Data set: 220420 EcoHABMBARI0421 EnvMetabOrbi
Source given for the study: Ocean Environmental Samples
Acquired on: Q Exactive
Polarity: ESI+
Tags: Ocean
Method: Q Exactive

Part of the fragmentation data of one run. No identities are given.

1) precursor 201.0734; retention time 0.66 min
81.0703(393)
82.0655(216)
83.0494(280)
83.0607(244)
84.0811(249)
85.0652(218)
86.0966(461)
88.1125(226)
93.0703(280)
95.0493(281)
95.0859(278)
97.0764(391)
98.0600(221)
107.0853(207)
111.0445(368)
111.0806(201)
112.0876(204)
114.0555(211)
114.1280(288)
118.8807(208)
124.0764(386)
126.0557(213)
139.0873(353)
141.0663(328)
142.0866(256)
145.1048(217)
156.1025(210)
169.0488(209)
169.0966(532)
173.0934(210)
183.0779(349)
183.1228(261)
184.0435(269)
184.0765(418)
186.0993(452)
201.0734(9999)

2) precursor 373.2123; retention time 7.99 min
81.0701(3060)
95.0855(3932)
105.0700(2844)
107.0857(5081)
109.0650(3867)
109.1012(3570)
121.1013(3665)
123.0805(3324)
133.1010(4026)
135.0806(9999)
138.1279(5564)
145.1016(3729)
147.0810(3348)
157.1015(3299)
159.0805(3169)
161.0965(3053)
169.1009(3154)
173.0962(4384)
183.1166(3012)
185.1325(3279)
197.1324(3079)
211.1117(3008)
225.1280(3004)
234.1129(4948)
253.1225(3514)
267.1391(2999)
281.1541(2935)
309.1489(3680)
309.1857(4453)
309.2905(7407)
313.1800(3600)
327.1591(5030)
327.1957(3370)
337.1795(3118)
355.1530(5012)
355.1914(9207)

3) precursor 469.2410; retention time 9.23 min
79.0543(4081)
81.0702(6452)
91.8906(5312)
93.0699(5895)
93.8650(4656)
95.0491(5049)
95.0855(5805)
98.9844(7262)
100.0051(4183)
107.0855(7610)
109.0648(9999)
109.1009(6470)
119.0854(6551)
121.1012(5316)
123.0809(5285)
135.1166(6266)
139.0754(5488)
145.1017(6180)
149.0965(4153)
151.0754(5742)
159.0802(6189)
171.1174(6271)
173.0959(5959)
175.1118(5746)
183.1162(4289)
197.0951(5389)
306.0417(4701)

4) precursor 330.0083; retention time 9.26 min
98.9842(1788)
268.2637(1528)
269.2668(9999)

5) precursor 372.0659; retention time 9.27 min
98.9843(9999)
174.9924(3452)
251.0004(1994)
327.0084(737)
